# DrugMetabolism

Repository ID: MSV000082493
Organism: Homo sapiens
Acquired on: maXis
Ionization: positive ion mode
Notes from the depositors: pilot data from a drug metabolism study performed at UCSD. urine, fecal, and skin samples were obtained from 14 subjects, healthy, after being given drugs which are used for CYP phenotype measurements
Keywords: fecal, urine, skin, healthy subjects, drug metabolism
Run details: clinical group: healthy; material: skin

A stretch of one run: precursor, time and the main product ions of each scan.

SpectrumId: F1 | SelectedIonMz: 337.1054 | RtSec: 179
#ProductMz,rel_int
149.1375,1.45
179.0962,1.57
198.0729,1.57
208.0946,1.40
225.0882,1.62
244.0965,1.36
254.9929,1.49
267.0823,1.36
303.1621,1.96
317.1747,1.36
335.1415,2.08
335.1838,44.43
337.1053,100.00
//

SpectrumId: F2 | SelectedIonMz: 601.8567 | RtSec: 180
#ProductMz,rel_int
89.0546,44.31
133.0622,24.79
133.0829,100.00
155.0986,20.32
166.0871,18.70
167.0349,20.32
177.1102,30.08
178.1146,18.70
188.1030,35.38
197.0424,23.57
210.1120,21.14
221.1352,21.55
254.1416,33.74
265.1673,29.66
307.1689,18.30
309.1906,20.32
336.1867,26.83
337.1066,25.20
337.1933,19.92
365.1276,28.47
483.1632,18.70
487.2900,19.51
593.3461,78.03
593.8630,19.92
594.3456,19.92
599.2038,30.88
599.8690,19.10
601.8491,52.83
//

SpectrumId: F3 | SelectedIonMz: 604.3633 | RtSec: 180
#ProductMz,rel_int
87.0377,7.26
89.0549,64.75
124.0789,5.48
131.0661,5.08
133.0824,100.00
146.0916,4.62
155.0969,14.66
166.0906,7.19
168.1031,5.68
175.0943,11.62
177.1104,74.41
188.0963,4.95
199.1250,26.14
210.1112,5.02
221.1382,41.39
243.1502,16.24
265.1658,9.71
289.1397,4.69
309.1873,7.86
335.1850,5.48
337.1011,11.22
365.1497,5.88
397.2410,4.55
593.3383,6.21
601.3256,15.31
601.8592,21.85
602.3533,14.85
602.8602,5.48
//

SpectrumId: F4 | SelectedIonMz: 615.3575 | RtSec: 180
#ProductMz,rel_int
87.0396,10.25
89.0566,69.63
133.0816,100.00
144.0736,28.08
155.0984,17.46
166.0874,68.70
177.1109,64.50
179.0710,16.50
181.0506,22.58
182.0473,11.96
188.1008,25.24
210.1151,31.30
221.1382,38.33
232.1295,21.63
254.1414,39.09
263.1478,10.82
276.1565,13.28
277.1094,15.56
298.1681,11.57
305.1373,10.25
337.1046,10.82
590.7967,11.19
611.8311,22.77
612.3259,18.97
612.8768,14.23
613.2384,13.85
613.3704,26.20
615.3508,30.18
//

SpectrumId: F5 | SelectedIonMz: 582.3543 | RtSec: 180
#ProductMz,rel_int
89.0548,62.72
113.0566,25.45
124.0766,40.00
127.0680,17.73
133.0798,71.36
134.0885,25.00
155.0969,71.85
177.0518,25.45
177.1118,93.17
199.1232,34.55
199.1433,19.09
221.1368,20.91
225.0727,15.91
265.1711,34.09
267.1539,100.00
281.1743,21.36
309.1710,29.09
337.1048,42.72
338.1013,17.73
364.0920,16.82
367.1999,17.73
397.2299,17.27
412.1026,17.27
461.3192,18.64
579.2097,16.82
579.3045,17.27
579.3475,65.89
580.3430,32.72
//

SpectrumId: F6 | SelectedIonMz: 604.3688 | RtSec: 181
#ProductMz,rel_int
80.0454,14.73
89.0553,70.20
124.0774,21.58
133.0819,100.00
139.0352,16.44
146.0937,13.36
155.0966,43.16
175.0965,34.26
177.1117,60.63
199.1303,15.76
221.1401,37.67
265.0968,14.39
265.1413,18.83
277.1068,38.38
289.1378,25.69
294.1730,15.76
309.1935,19.86
333.1070,14.39
335.1842,19.19
337.1020,51.03
349.1932,13.01
351.1860,17.47
351.2112,20.22
363.1834,18.83
365.1410,17.13
393.1539,13.70
593.8345,13.70
602.3578,13.70
//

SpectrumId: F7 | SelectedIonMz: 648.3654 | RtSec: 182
#ProductMz,rel_int
87.0385,5.50
89.0553,25.98
111.0693,3.53
117.0887,4.68
124.0782,3.32
133.0826,27.47
155.0985,10.31
168.1082,4.28
177.1104,29.30
199.1239,11.06
221.1384,5.02
243.1504,4.00
265.1671,4.28
267.1575,4.07
274.1711,4.00
309.1894,8.62
334.1304,3.39
337.1045,81.40
337.1985,5.83
338.1189,6.71
351.2036,5.22
365.1952,3.46
367.1774,3.73
645.2581,3.73
645.3353,5.97
645.8757,9.16
646.3788,6.17
648.3613,100.00
//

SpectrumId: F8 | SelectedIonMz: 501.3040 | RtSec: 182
#ProductMz,rel_int
89.0556,78.81
124.0760,16.91
133.0821,100.00
141.0915,10.31
142.0882,10.03
155.0992,30.08
177.1115,39.26
199.1241,19.48
204.9386,9.74
215.1387,11.46
220.1003,11.75
221.1361,19.20
227.1593,12.61
233.0754,24.35
241.0539,12.61
243.7900,11.18
244.0643,12.04
261.1061,17.76
265.1455,10.31
304.1355,11.46
339.1066,14.61
341.1422,10.89
347.1912,11.75
427.2295,10.60
498.2821,22.92
499.1686,10.03
499.2444,11.46
499.2781,17.76
//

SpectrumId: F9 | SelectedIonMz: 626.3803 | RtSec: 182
#ProductMz,rel_int
89.0551,6.82
133.0798,6.57
155.0958,4.23
177.1105,5.48
221.1349,4.86
243.1494,3.85
476.9969,3.52
541.0180,3.27
622.0361,5.48
623.0285,100.00
623.3357,3.68
624.0301,23.94
//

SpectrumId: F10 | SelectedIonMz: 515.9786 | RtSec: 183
#ProductMz,rel_int
80.0498,13.62
87.0381,18.25
89.0548,51.71
90.0572,12.47
101.0539,24.48
124.0757,22.63
133.0828,100.00
155.0931,28.42
177.1112,98.14
178.1156,9.70
182.0962,10.16
189.1179,8.54
209.1512,9.70
221.1403,17.09
236.1468,11.78
250.1078,9.01
259.1544,12.01
265.1601,11.08
291.0885,11.32
291.1538,11.08
305.1357,10.85
306.1486,10.85
327.1982,15.25
337.1043,14.32
428.1547,11.08
459.2765,10.16
513.2310,29.57
514.2288,14.09
//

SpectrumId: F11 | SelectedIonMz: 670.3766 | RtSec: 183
#ProductMz,rel_int
89.0544,14.26
90.0607,4.16
102.0650,5.76
117.0859,3.72
121.0602,4.78
131.0770,4.34
133.0831,23.83
159.0968,3.90
177.1086,20.37
178.1162,4.25
181.0547,4.16
199.1252,4.07
205.0038,3.45
221.1386,5.67
244.1564,3.54
287.1814,4.52
307.1962,4.52
359.1502,3.63
410.1860,3.99
498.8852,3.81
532.7014,3.45
622.0328,3.45
659.3743,5.58
659.9051,3.72
667.3726,7.89
667.8942,6.29
668.3904,5.94
670.3720,100.00
//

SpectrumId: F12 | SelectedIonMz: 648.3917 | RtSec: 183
#ProductMz,rel_int
89.0540,16.78
133.0832,14.54
155.1003,7.68
168.1045,4.81
177.1111,11.87
188.1037,4.40
207.0627,5.73
221.1386,8.80
243.1515,3.68
263.1488,4.91
265.1646,7.78
276.1744,3.68
303.0465,6.45
321.1675,7.57
323.1832,4.30
335.1743,14.33
337.1054,100.00
337.1956,5.32
338.1014,10.03
349.1568,4.61
351.1296,4.61
351.2108,4.30
361.1626,5.43
365.1302,6.24
373.2109,3.68
391.2031,4.71
645.2089,3.68
645.3514,4.40
//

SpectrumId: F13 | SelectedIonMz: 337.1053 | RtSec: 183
#ProductMz,rel_int
85.0567,0.91
99.0383,1.29
117.0372,1.20
125.0897,0.73
136.0708,0.76
137.0557,0.73
141.0897,0.73
149.0947,0.73
151.1201,1.08
172.1279,0.76
185.1333,0.97
208.2362,1.20
211.0945,0.79
218.1341,1.03
247.1554,0.88
251.1001,0.82
261.1439,1.08
268.1005,0.79
283.0883,1.17
287.1679,0.76
291.1536,1.08
301.1490,1.14
307.0816,1.00
315.0518,0.76
317.1777,1.00
319.1850,0.91
335.1827,10.99
337.1048,100.00
//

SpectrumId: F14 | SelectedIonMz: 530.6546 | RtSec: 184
#ProductMz,rel_int
87.0379,18.02
89.0534,54.20
90.0591,8.09
102.0608,14.66
124.0783,14.97
133.0834,100.00
145.0820,6.87
175.0923,6.87
177.1053,26.56
181.0928,5.80
199.1218,6.11
215.1060,5.50
221.1361,19.08
225.0764,5.65
233.0744,9.01
249.1478,12.06
269.1465,5.80
283.1742,6.41
303.0824,7.94
317.1264,7.48
319.1528,6.72
323.1430,7.79
323.1747,6.11
331.1683,6.11
365.2130,5.34
470.3376,5.95
497.2699,8.55
528.2556,7.94
//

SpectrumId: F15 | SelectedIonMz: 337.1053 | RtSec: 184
#ProductMz,rel_int
111.0792,0.91
113.0551,1.36
123.0369,0.74
147.1170,0.91
151.0728,1.17
151.1154,0.84
155.1052,1.04
176.0487,0.81
177.0911,1.04
205.1259,0.84
228.0516,0.84
236.0841,0.94
239.0125,0.81
246.0736,0.78
263.1560,1.20
275.0807,0.91
281.1181,0.97
292.1408,0.91
296.1917,0.94
301.0770,0.78
302.1323,1.07
306.0901,0.81
317.0601,0.94
317.1688,0.81
322.1088,0.84
335.1491,2.75
335.1841,13.50
337.1053,100.00
//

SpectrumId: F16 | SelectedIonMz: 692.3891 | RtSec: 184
#ProductMz,rel_int
89.0551,13.79
117.0900,6.18
133.0829,31.88
134.0896,10.20
155.0989,8.62
177.1104,9.20
191.1424,5.89
199.1228,8.91
207.1010,5.60
209.0805,5.32
221.1362,6.32
255.1062,5.60
337.1068,9.05
351.2094,10.49
356.7267,5.89
363.1959,5.32
367.1658,7.18
375.1727,5.46
377.2107,5.75
381.1818,6.75
421.2713,6.03
553.5756,5.75
650.4426,6.46
681.3793,5.46
689.3509,6.75
689.9025,13.65
690.4193,6.61
692.3889,100.00
//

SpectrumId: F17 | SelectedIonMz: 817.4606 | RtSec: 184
#ProductMz,rel_int
89.0547,10.87
102.0523,8.94
133.0817,21.50
151.0376,10.39
177.1063,11.83
187.0902,9.42
366.1354,8.94
375.2244,11.60
377.1457,9.66
409.1679,12.08
437.2493,10.39
465.2495,10.87
471.2669,11.11
473.1729,9.91
488.6875,9.18
495.0613,9.18
571.0947,9.42
577.9082,9.42
622.6818,10.14
631.3868,10.14
681.8721,10.87
743.9348,9.42
791.3113,9.66
806.4695,9.91
814.6389,9.42
814.9710,25.85
815.4819,21.25
817.4612,100.00
//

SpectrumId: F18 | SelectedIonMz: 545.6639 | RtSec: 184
#ProductMz,rel_int
80.0479,6.12
87.0387,18.15
89.0548,73.97
95.0443,6.12
102.0637,17.32
117.0850,6.43
124.0779,18.77
133.0826,84.86
145.0855,13.28
155.0953,8.51
175.0957,9.34
177.1106,50.73
188.1044,5.60
199.1225,5.40
221.1369,19.30
233.0772,11.10
236.1410,6.23
239.1527,6.23
243.1542,9.03
263.1267,7.57
265.1664,6.64
335.1473,6.64
335.1822,7.47
337.1023,100.00
338.1059,20.64
371.2240,6.95
543.2466,5.60
543.2997,8.09
//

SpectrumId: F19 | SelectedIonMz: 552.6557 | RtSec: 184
#ProductMz,rel_int
87.0381,17.21
89.0561,48.14
101.0543,11.86
131.0588,9.77
133.0814,100.00
143.1013,11.86
144.0709,10.93
145.0774,11.86
166.0826,14.88
177.1100,18.14
181.0520,12.32
199.1245,20.23
210.0997,11.40
221.1351,11.16
232.1302,15.34
233.1394,9.53
309.1681,9.30
319.1524,12.09
337.1005,16.05
375.2366,9.30
502.6974,9.30
525.2847,10.70
549.2410,11.63
549.3045,18.84
550.3018,14.42
550.5873,13.02
550.6314,45.12
550.9761,25.34
//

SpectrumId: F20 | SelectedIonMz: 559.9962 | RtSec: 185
#ProductMz,rel_int
80.0494,5.94
87.0389,15.73
89.0541,91.50
90.0586,9.44
91.0710,11.77
102.0627,12.35
117.0848,12.47
124.0802,12.94
131.0670,13.05
133.0818,100.00
144.0756,10.02
145.0857,11.30
146.0907,6.64
155.0969,11.19
175.0952,8.04
177.1092,40.67
188.1007,7.81
189.1151,7.11
199.1226,9.44
221.1390,17.60
243.1497,7.92
249.1490,6.18
331.1200,6.52
337.1028,13.64
347.1834,8.16
481.2636,6.64
547.3339,6.76
557.2429,11.19
//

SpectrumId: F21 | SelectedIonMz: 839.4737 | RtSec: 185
#ProductMz,rel_int
89.0551,13.60
119.0832,10.88
133.0861,30.22
169.0945,13.60
183.1172,12.99
193.0842,20.85
213.0504,16.32
233.1351,13.60
325.2077,16.62
345.1317,10.58
347.1266,13.90
365.1942,11.18
383.2018,11.48
411.2315,11.18
467.2680,11.48
531.2031,15.71
532.1989,12.39
643.1830,10.88
744.2465,15.11
751.4837,16.02
813.4236,10.58
828.5087,10.88
828.9845,12.39
829.4781,17.53
835.3443,18.74
837.5006,23.88
837.9648,13.30
839.4691,100.00
//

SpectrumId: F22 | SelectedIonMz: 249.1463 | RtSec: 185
#ProductMz,rel_int
123.0820,4.25
133.0975,4.64
149.1299,4.64
173.0608,6.19
174.0587,3.67
175.0896,4.25
176.0557,5.80
179.0341,6.19
181.0793,3.09
187.0736,3.48
190.0962,6.19
222.0974,3.87
233.1572,8.51
243.0656,3.67
247.1278,3.48
249.1457,100.00
//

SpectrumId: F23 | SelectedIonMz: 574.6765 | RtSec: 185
#ProductMz,rel_int
87.0378,5.15
89.0548,92.77
99.0391,6.41
102.0617,6.41
124.0742,5.60
131.0675,5.69
133.0826,100.00
144.0741,9.12
145.0820,12.56
146.0900,9.67
155.1013,14.45
164.1010,7.68
166.0868,7.68
177.1108,48.95
178.1127,5.96
188.1015,5.33
199.1246,11.38
221.1354,16.63
225.0901,5.69
239.1501,5.69
243.1505,12.19
271.1283,5.33
327.2113,5.42
349.2001,5.24
365.1349,25.66
371.2269,7.68
453.2760,5.15
503.3036,5.78
//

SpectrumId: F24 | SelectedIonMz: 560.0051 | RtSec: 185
#ProductMz,rel_int
87.0354,16.83
89.0546,56.69
102.0636,20.69
131.0703,7.35
133.0832,100.00
134.0786,10.83
149.0923,6.96
151.0447,9.67
177.0444,7.16
177.1112,30.76
188.0991,10.25
199.1245,14.12
219.1436,11.41
221.1356,18.57
305.1328,7.93
321.1242,10.25
331.1299,11.22
335.1483,8.32
335.1790,12.19
337.1035,75.63
349.1614,11.60
349.1999,10.44
353.2345,8.70
383.2086,10.64
389.2668,7.35
512.2029,7.16
525.1924,8.70
542.2729,8.12
//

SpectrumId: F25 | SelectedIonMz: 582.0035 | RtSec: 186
#ProductMz,rel_int
89.0543,52.69
102.0658,21.75
133.0826,100.00
137.0589,9.81
137.0923,9.81
144.0745,25.37
151.0386,9.81
155.0968,16.42
166.0895,9.59
177.1104,57.57
183.0983,8.74
188.1044,19.82
210.1168,15.14
221.1423,11.72
265.1210,10.02
265.1424,13.65
267.1609,11.94
275.1454,8.74
337.1021,29.42
345.0647,9.59
381.1805,9.81
408.1710,9.81
525.2823,12.37
569.3137,16.85
570.2267,9.59
579.3197,39.23
579.9783,54.39
580.3165,58.20
//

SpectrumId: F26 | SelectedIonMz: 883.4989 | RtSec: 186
#ProductMz,rel_int
97.0611,5.22
143.1002,4.11
207.0662,5.44
221.0775,5.00
245.1552,4.78
279.1851,4.22
301.0980,4.67
305.1753,4.33
355.0197,4.11
371.2310,4.11
481.2537,4.89
517.0867,4.33
561.1912,4.78
575.8789,4.22
640.6616,4.44
652.8291,4.89
765.9772,4.22
773.7000,5.22
788.3799,4.33
790.4614,4.67
829.9758,5.33
841.4015,4.44
848.2055,4.44
860.8074,4.56
879.3040,6.00
881.0089,13.11
881.3182,11.11
883.4993,100.00
//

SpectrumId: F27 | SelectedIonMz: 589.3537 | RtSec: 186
#ProductMz,rel_int
87.0410,6.02
89.0545,45.24
102.0628,10.44
107.0679,5.90
124.0779,4.03
133.0824,100.00
144.0719,3.80
145.0835,3.80
155.0977,15.66
166.0890,3.69
175.0955,4.43
177.1102,50.63
178.1157,3.92
199.1203,12.26
215.1271,3.80
221.1357,13.45
232.1319,9.08
243.1452,6.41
265.1689,7.55
337.1068,3.74
363.1810,3.69
363.2145,3.58
365.1359,5.33
365.1884,4.09
415.2496,4.88
547.3310,3.74
569.3187,5.56
587.2430,4.82
//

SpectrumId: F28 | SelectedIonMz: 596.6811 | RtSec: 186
#ProductMz,rel_int
89.0546,82.92
90.0600,26.78
127.0686,21.94
133.0829,100.00
144.0783,33.88
166.0892,15.17
167.0727,15.81
177.1088,33.56
188.1032,19.68
199.1241,20.01
221.1397,17.75
232.1275,23.56
254.1406,21.62
267.0711,20.33
279.1582,21.62
283.1739,28.08
335.1363,15.81
337.1088,30.98
353.1078,15.17
372.1244,18.07
383.2062,31.30
389.1891,15.17
448.6588,15.49
525.2891,25.82
570.3315,15.81
593.3264,21.62
594.6609,45.82
594.9892,40.96
//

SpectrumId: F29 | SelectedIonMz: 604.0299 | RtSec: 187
#ProductMz,rel_int
87.0361,13.49
89.0540,57.42
101.0553,14.65
102.0637,18.21
124.0777,15.52
133.0833,100.00
134.0856,6.84
145.0819,6.07
146.0918,14.16
155.0975,9.06
166.0881,6.46
177.1108,56.15
188.1006,12.52
190.1193,7.61
199.1241,21.09
205.1257,5.30
215.1280,11.27
221.1382,22.92
239.1471,6.07
265.1674,8.67
283.1776,5.69
288.1231,5.30
289.1428,5.59
327.2032,9.44
345.1321,6.46
363.1782,5.20
365.1401,8.19
571.3171,5.30
//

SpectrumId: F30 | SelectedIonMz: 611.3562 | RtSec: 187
#ProductMz,rel_int
87.0401,39.29
89.0536,73.30
90.0571,25.92
102.0629,38.88
133.0834,85.83
146.0887,29.56
166.0908,46.17
170.0313,19.04
177.1114,33.21
207.0665,17.41
221.1359,22.27
267.1547,25.50
267.1801,19.04
284.1408,21.46
285.0172,21.46
300.1135,16.61
337.1083,29.95
338.1476,17.82
349.1923,29.15
353.1910,23.90
365.1397,16.61
450.2380,17.41
465.2884,19.44
589.6638,22.27
608.3513,20.65
609.2360,25.11
609.3237,100.00
609.6688,86.24
//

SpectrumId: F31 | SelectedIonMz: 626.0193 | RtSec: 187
#ProductMz,rel_int
89.0539,10.89
133.0820,6.14
177.1086,3.74
221.1366,3.48
541.0077,3.84
622.0259,23.19
623.0319,100.00
624.0291,17.70
624.3488,5.35
626.0157,8.80
//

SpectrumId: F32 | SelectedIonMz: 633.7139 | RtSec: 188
#ProductMz,rel_int
87.0384,5.76
89.0548,45.34
101.0537,5.05
102.0625,6.33
124.0787,4.73
131.0668,4.35
133.0827,100.00
134.0877,4.41
146.0898,5.18
155.0973,9.78
166.0876,5.76
167.0980,4.28
175.0946,8.76
177.1099,37.40
178.1185,4.79
188.1049,6.01
199.1240,10.10
210.1181,4.03
221.1373,17.91
265.1644,12.34
319.1084,4.79
319.1508,4.48
321.1312,7.23
321.1627,4.92
323.1873,7.61
337.1013,4.61
353.2161,4.73
459.2768,4.73
//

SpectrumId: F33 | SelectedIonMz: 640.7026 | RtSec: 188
#ProductMz,rel_int
89.0554,53.71
133.0828,48.58
134.0907,13.85
144.0753,12.15
166.0893,26.20
167.1043,10.82
177.1089,44.02
181.0532,12.34
188.1022,13.28
210.1131,10.06
221.1319,11.96
254.1432,9.11
277.1189,17.65
323.1763,11.77
333.6903,8.92
337.1063,11.38
359.9189,8.92
371.2271,10.63
469.1824,10.06
488.1848,35.47
488.6849,16.32
525.2841,10.82
537.3373,9.87
557.2194,11.00
569.2255,14.04
638.6780,26.56
639.0192,31.49
640.6975,100.00
//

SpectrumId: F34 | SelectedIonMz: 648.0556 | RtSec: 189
#ProductMz,rel_int
87.0388,8.01
89.0549,38.79
124.0760,8.94
133.0837,38.92
144.0765,9.64
155.0960,12.66
157.0813,6.04
166.0896,9.52
177.1102,31.59
181.0447,10.92
221.1379,11.15
265.1682,5.81
304.0930,8.71
333.1684,6.97
335.1236,82.71
335.1805,11.61
336.1304,16.85
337.1049,100.00
337.1986,10.69
338.1077,29.39
339.1534,7.09
351.2100,5.69
363.1859,5.92
365.1829,5.23
459.2737,6.39
488.1820,7.55
491.2058,7.09
645.2261,5.58
//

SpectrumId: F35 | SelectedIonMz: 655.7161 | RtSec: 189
#ProductMz,rel_int
89.0540,62.35
133.0821,60.94
144.0784,22.33
155.0997,22.79
166.0888,21.39
177.1094,35.84
188.0996,18.61
210.1135,20.47
221.1371,28.84
253.1119,18.61
254.1429,20.93
261.1419,20.47
303.1292,18.15
318.1921,18.61
337.1051,100.00
338.1043,51.65
339.2193,18.15
343.1331,21.39
349.1982,24.65
440.7216,20.01
499.2153,21.39
537.1855,19.53
613.3405,29.78
647.3030,21.39
652.3033,23.73
653.3585,67.92
653.7009,52.11
654.0276,35.84
//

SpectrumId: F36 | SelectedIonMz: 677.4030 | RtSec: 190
#ProductMz,rel_int
80.0478,7.54
83.0447,7.24
87.0379,22.42
89.0548,100.00
101.0569,7.44
124.0772,7.54
133.0823,77.39
134.0874,9.58
145.0826,10.91
146.0915,8.67
155.0945,8.46
175.0945,10.09
177.1096,55.37
199.1245,7.85
210.1154,8.05
221.1364,28.34
243.1538,24.57
265.1616,15.70
337.1063,29.05
337.1991,12.13
338.1100,8.56
363.1796,9.28
365.1378,52.39
365.1932,9.89
366.1402,16.41
367.1678,10.30
367.2084,8.05
675.7286,7.34
//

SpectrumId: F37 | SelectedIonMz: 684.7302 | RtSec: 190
#ProductMz,rel_int
89.0529,94.69
131.0683,21.59
133.0833,100.00
149.0500,19.82
155.0994,28.20
169.0870,21.59
177.1115,80.64
188.0973,23.34
189.1184,22.03
210.1129,28.20
221.1427,37.44
222.1454,29.53
232.1263,40.09
337.1084,21.59
337.2061,18.50
347.1693,18.95
367.1755,18.95
367.2186,25.11
395.2283,20.70
401.2200,19.82
525.2882,26.87
613.3373,30.38
654.0233,22.03
681.2218,34.81
682.3597,28.64
682.7109,66.53
683.0750,56.40
683.2256,22.90
//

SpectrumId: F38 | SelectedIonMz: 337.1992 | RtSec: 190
#ProductMz,rel_int
95.0755,1.17
107.0821,1.17
109.0591,1.17
115.0520,2.06
120.0432,1.90
127.0367,1.51
141.0664,1.79
143.0909,1.79
145.0796,1.62
153.0596,1.28
166.0850,2.18
167.1049,1.56
176.0562,1.23
191.0037,1.73
244.1322,1.95
245.0574,1.90
247.1022,1.56
265.1200,1.23
292.1566,1.23
308.9043,1.95
321.1266,1.95
321.1634,1.28
326.0767,1.28
333.7674,1.28
335.1139,3.24
335.1540,3.74
335.1871,16.24
337.1993,100.00
//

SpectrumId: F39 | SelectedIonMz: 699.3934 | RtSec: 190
#ProductMz,rel_int
87.0384,12.95
89.0524,54.93
133.0816,79.00
137.0596,16.83
144.0720,15.28
145.0836,82.37
166.0911,17.87
173.0785,25.39
177.1097,44.04
188.1010,20.73
191.0917,38.09
199.1249,19.69
203.0678,12.95
221.1362,19.43
309.1683,15.03
327.1556,17.10
335.1348,39.89
383.1669,11.91
475.2075,12.70
569.3113,12.95
613.3521,12.70
657.3654,18.14
665.5927,12.18
692.3833,12.95
696.9387,15.81
697.3924,34.72
697.7374,27.71
699.3918,100.00
//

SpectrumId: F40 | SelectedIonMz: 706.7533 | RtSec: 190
#ProductMz,rel_int
83.0439,8.54
87.0399,23.08
89.0547,62.50
123.0814,9.75
131.0663,12.15
133.0822,100.00
166.0877,16.80
170.0807,8.40
175.0971,16.19
177.1107,62.06
199.1225,12.74
221.1423,29.83
254.1368,8.40
265.1505,8.54
337.1999,8.70
365.1393,12.89
365.1873,9.45
365.2278,9.89
391.1763,10.64
391.2082,21.74
393.2147,13.49
393.2331,13.34
407.2450,10.19
415.2423,12.60
659.2510,8.84
690.0321,10.35
703.3881,12.60
704.7072,13.34
//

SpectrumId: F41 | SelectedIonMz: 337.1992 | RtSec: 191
#ProductMz,rel_int
79.0440,1.37
101.0484,1.66
109.0233,1.42
113.0555,1.27
123.1204,1.42
145.0759,1.27
158.0390,1.17
163.1112,2.30
179.0505,1.47
183.1016,2.35
191.1421,1.17
198.1080,1.47
203.0833,1.32
204.0862,1.52
207.9756,1.57
218.8625,1.47
233.0200,1.13
239.0918,1.47
239.1251,1.52
245.0741,1.66
257.0540,1.71
268.1688,1.52
276.1737,1.22
280.1620,1.42
326.6797,2.01
335.1488,6.12
335.1831,19.73
337.1981,100.00
//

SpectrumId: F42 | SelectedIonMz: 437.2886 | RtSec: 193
#ProductMz,rel_int
95.0448,4.03
128.1172,3.52
135.1161,2.92
165.0691,3.34
179.1050,4.29
193.0796,2.66
198.0548,2.92
230.1216,2.66
251.1288,5.92
255.1146,3.09
265.1401,3.69
279.1561,3.00
282.0823,4.29
292.2133,2.75
319.2068,3.17
335.1593,3.34
342.1363,3.00
353.1896,3.78
355.1948,4.03
365.1910,3.26
379.2021,3.26
405.2353,2.92
418.2587,3.26
419.2746,4.72
420.2546,3.17
435.2371,63.18
435.2726,30.27
437.2873,100.00
//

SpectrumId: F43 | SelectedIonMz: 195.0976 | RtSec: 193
#ProductMz,rel_int
81.0645,9.09
89.0526,5.76
114.9511,7.28
135.0402,6.67
135.1132,5.76
137.0904,5.45
146.0364,6.37
169.1629,9.39
172.9535,14.84
176.0509,4.85
184.0921,10.30
185.0776,6.06
190.9879,5.15
195.0977,100.00
//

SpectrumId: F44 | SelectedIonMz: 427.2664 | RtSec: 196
#ProductMz,rel_int
85.0335,12.50
99.0725,7.31
127.0757,8.49
128.0578,13.92
149.0529,9.44
153.0948,8.73
155.1037,11.79
163.1097,12.98
167.1046,10.61
169.1021,8.73
177.9359,7.31
193.1187,8.02
195.0931,8.25
267.1346,7.31
273.1071,15.80
275.1037,9.20
307.0909,9.44
307.1754,8.73
311.1515,8.73
321.1187,9.44
329.1747,8.02
337.1607,11.08
351.2200,11.55
355.1314,7.55
410.1154,7.55
425.1800,7.55
425.2500,33.50
427.2680,100.00
//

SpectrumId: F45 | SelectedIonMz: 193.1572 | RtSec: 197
#ProductMz,rel_int
95.0817,7.63
105.0715,5.18
107.0429,5.99
107.9530,6.54
109.0935,4.36
119.0819,12.81
123.1143,13.89
133.0984,41.14
135.1132,100.00
136.1206,5.99
139.0300,8.45
174.1012,4.63
175.1468,86.38
176.1516,9.27
193.1553,74.37
//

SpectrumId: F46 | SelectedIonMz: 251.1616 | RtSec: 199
#ProductMz,rel_int
80.9891,3.27
117.0911,3.74
123.0367,3.27
127.0705,4.05
131.0825,2.80
137.0892,4.98
145.0606,4.52
152.1058,3.12
155.1017,8.57
157.0960,3.58
169.1204,3.12
172.0674,3.89
188.0663,3.43
189.1212,3.27
191.1657,3.27
209.0787,2.65
226.9334,3.58
227.0864,3.58
229.0686,4.67
231.0135,4.05
232.0745,3.74
234.0797,2.96
235.1603,3.27
241.1288,3.74
244.1190,5.14
247.0857,4.52
249.1427,3.74
251.1602,100.00
//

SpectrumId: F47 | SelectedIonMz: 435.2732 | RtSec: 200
#ProductMz,rel_int
156.0591,2.53
179.1248,2.02
199.0929,2.53
201.1264,2.66
226.1046,1.96
241.0596,2.28
251.1269,2.02
255.1327,2.21
261.1069,2.84
293.1627,1.90
310.1603,2.02
318.1347,1.83
318.1806,1.77
319.1454,2.21
328.0560,1.77
341.2694,1.77
355.1164,1.96
366.6508,2.97
368.6621,2.28
378.2389,1.83
401.2191,2.59
415.2429,3.48
415.6729,2.59
417.2732,1.96
419.2769,5.56
433.2213,11.32
433.2553,22.63
435.2710,100.00
//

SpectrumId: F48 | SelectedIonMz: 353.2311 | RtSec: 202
#ProductMz,rel_int
83.0443,2.44
85.0352,2.63
99.0398,5.71
125.0960,3.08
161.0969,3.14
189.0665,2.05
189.1252,2.89
194.0920,2.76
209.0876,2.76
211.1030,2.12
219.0904,3.46
223.0908,2.31
225.0898,2.05
233.1294,2.44
240.1118,2.50
253.1382,2.57
258.0565,2.24
258.1090,3.85
265.1051,2.50
267.1504,2.24
291.1148,3.08
305.3563,2.24
316.2012,2.12
333.1493,4.43
333.2054,3.08
335.1639,2.31
351.2101,17.96
353.2314,100.00
//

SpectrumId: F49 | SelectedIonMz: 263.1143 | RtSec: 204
#ProductMz,rel_int
261.1087,100.00
263.1159,34.33
//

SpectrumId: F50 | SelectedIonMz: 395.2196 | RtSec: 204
#ProductMz,rel_int
85.0343,50.34
111.0775,6.66
127.0730,7.96
143.0861,5.36
149.0572,6.51
167.1090,4.78
171.1195,7.09
175.0389,6.51
175.1102,4.78
185.1266,61.52
207.1409,7.67
209.1145,7.38
211.1330,6.22
213.1657,4.78
249.1506,6.80
258.1011,15.34
261.1097,6.95
275.2047,5.50
277.1387,7.38
277.1653,5.50
280.1325,6.22
303.0933,4.78
352.2187,4.78
359.2571,12.01
378.2867,4.78
393.1248,4.63
393.2271,41.09
395.2167,100.00
//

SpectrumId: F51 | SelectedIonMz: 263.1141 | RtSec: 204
#ProductMz,rel_int
261.1093,100.00
263.1142,30.49
//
